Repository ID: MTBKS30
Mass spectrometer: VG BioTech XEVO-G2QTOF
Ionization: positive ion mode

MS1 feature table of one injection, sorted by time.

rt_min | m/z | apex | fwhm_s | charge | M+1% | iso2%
4.16 | 610.291 | 6.9e2 | 3 | 1 | 18 | -
4.16 | 487.268 | 6.0e2 | 1 | - | - | -
4.16 | 213.184 | 1.4e3 | 3 | - | - | -
4.16 | 467.239 | 5.8e2 | 2 | - | - | -
4.17 | 609.279 | 9.2e2 | 2 | - | - | -
4.17 | 301.176 | 6.3e2 | 2 | - | - | -
4.19 | 745.310 | 9.6e2 | 1 | - | - | -
4.19 | 491.298 | 6.2e2 | 3 | - | - | -
4.20 | 451.115 | 1.8e3 | 3 | 1 | 14 | -
4.20 | 625.286 | 7.9e2 | 2 | - | - | -
4.20 | 598.164 | 8.1e2 | 1 | - | - | -
4.20 | 588.258 | 5.9e2 | 1 | - | - | -
4.20 | 598.182 | 1.1e3 | 1 | - | - | -
4.20 | 559.213 | 7.4e2 | 4 | - | - | -
4.21 | 169.085 | 8.8e2 | 4 | - | - | -
4.21 | 193.159 | 6.9e2 | 3 | - | - | -
4.21 | 745.303 | 1.5e3 | 1 | - | - | -
4.21 | 588.267 | 6.5e2 | 4 | - | - | -
4.21 | 207.139 | 6.1e2 | 3 | - | - | -
4.21 | 373.218 | 1.0e3 | 1 | 1 | 27 | -
4.21 | 355.637 | 6.1e2 | 2 | - | - | -
4.21 | 609.296 | 1.7e3 | 3 | 1 | 38 | 10
4.21 | 373.223 | 1.1e3 | 3 | 1 | 27 | -
4.22 | 364.149 | 1.0e3 | 4 | 2 | 48 | -
4.22 | 624.299 | 9.9e2 | 2 | - | - | -
4.22 | 609.275 | 1.2e3 | 1 | - | - | -
4.22 | 289.064 | 7.1e2 | 1 | - | - | -
4.22 | 339.105 | 5.7e2 | 1 | - | - | -
4.23 | 624.270 | 8.1e2 | 2 | - | - | -
4.23 | 626.203 | 1.1e3 | 1 | - | - | -
4.23 | 519.254 | 5.7e2 | 2 | - | - | -
4.23 | 435.167 | 8.5e2 | 1 | - | - | -
4.23 | 627.189 | 6.3e2 | 2 | - | - | -
4.23 | 177.059 | 8.5e2 | 1 | - | - | -
4.23 | 339.108 | 8.2e2 | 2 | - | - | -
4.23 | 609.308 | 8.1e2 | 1 | - | - | -
4.23 | 504.264 | 7.6e2 | 1 | - | - | -
4.24 | 219.174 | 1.0e3 | 1 | - | - | -
4.24 | 480.114 | 6.7e2 | 1 | 1 | 25 | -
4.24 | 295.099 | 5.8e2 | 1 | - | - | -
4.24 | 501.252 | 7.2e2 | 1 | - | - | -
4.24 | 414.235 | 1.2e3 | 1 | - | - | -
4.24 | 318.071 | 8.4e2 | 1 | - | - | -
4.24 | 480.124 | 8.2e2 | 2 | - | - | -
4.24 | 519.266 | 5.7e2 | 1 | - | - | -
4.24 | 145.049 | 5.7e2 | 3 | - | - | -
4.24 | 414.242 | 7.1e2 | 1 | - | - | -
4.24 | 498.310 | 7.2e2 | 2 | - | - | -
4.25 | 624.281 | 8.3e2 | 1 | 1 | 46 | -
4.25 | 207.139 | 7.7e2 | 2 | - | - | -
4.25 | 424.296 | 7.5e2 | 1 | - | - | -
4.25 | 318.067 | 8.5e2 | 1 | - | - | -
4.25 | 622.382 | 8.1e2 | 0 | - | - | -
4.25 | 590.270 | 1.1e3 | 1 | - | - | -
4.25 | 501.248 | 7.1e2 | 2 | - | - | -
4.25 | 654.247 | 6.6e2 | 1 | - | - | -
4.25 | 133.100 | 7.9e2 | 4 | - | - | -
4.26 | 309.221 | 1.7e3 | 3 | 1 | 34 | -
4.26 | 406.282 | 9.6e2 | 2 | - | - | -
4.26 | 594.296 | 8.5e2 | 1 | - | - | -
4.26 | 609.299 | 8.3e2 | 1 | - | - | -
4.26 | 599.215 | 6.4e2 | 3 | - | - | -
4.26 | 801.431 | 6.2e2 | 1 | - | - | -
4.26 | 574.286 | 6.1e2 | 1 | 1 | 35 | -
4.26 | 584.206 | 5.8e2 | 1 | - | - | -
4.26 | 622.368 | 1.9e3 | 2 | - | - | -
4.26 | 654.257 | 6.7e2 | 1 | - | - | -
4.26 | 519.257 | 5.8e2 | 2 | - | - | -
4.26 | 345.242 | 2.0e3 | 3 | - | - | -
4.26 | 585.345 | 1.9e3 | 2 | - | - | -
4.26 | 459.309 | 1.8e3 | 3 | - | - | -
4.26 | 665.210 | 1.1e3 | 2 | - | - | -
4.26 | 574.277 | 6.4e2 | 1 | - | - | -
4.26 | 212.174 | 6.4e2 | 2 | - | - | -
4.27 | 783.419 | 1.8e3 | 3 | 1 | 53 | -
4.27 | 594.288 | 8.2e2 | 1 | - | - | -
4.27 | 665.203 | 9.2e2 | 1 | - | - | -
4.27 | 119.085 | 5.8e2 | 2 | - | - | -
4.27 | 485.255 | 8.0e2 | 2 | - | - | -
4.27 | 765.408 | 7.5e2 | 1 | - | - | -
4.27 | 590.279 | 9.3e2 | 3 | - | - | -
4.27 | 207.137 | 9.2e2 | 4 | - | - | -
4.27 | 654.250 | 5.9e2 | 1 | - | - | -
4.28 | 585.225 | 8.4e2 | 3 | - | - | -
4.28 | 596.164 | 7.3e2 | 1 | - | - | -
4.28 | 1201.473 | 5.8e2 | 1 | - | - | -
4.28 | 175.147 | 1.1e3 | 2 | - | - | -
4.28 | 312.123 | 6.0e2 | 1 | - | - | -
4.28 | 135.116 | 8.6e2 | 3 | - | - | -
4.28 | 565.212 | 8.0e2 | 2 | - | - | -
4.28 | 584.225 | 1.8e3 | 2 | - | - | -
4.28 | 167.070 | 1.7e3 | 4 | - | - | -
4.28 | 437.265 | 7.9e2 | 2 | - | - | -
4.28 | 639.369 | 5.8e2 | 2 | - | - | -
4.29 | 529.231 | 5.9e2 | 1 | - | - | -
4.29 | 594.295 | 1.0e3 | 1 | - | - | -
4.29 | 287.130 | 1.0e3 | 2 | - | - | -
4.29 | 609.295 | 1.3e3 | 2 | - | - | -
4.29 | 314.138 | 8.7e2 | 3 | - | - | -
4.29 | 625.164 | 6.8e2 | 1 | 1 | 44 | -
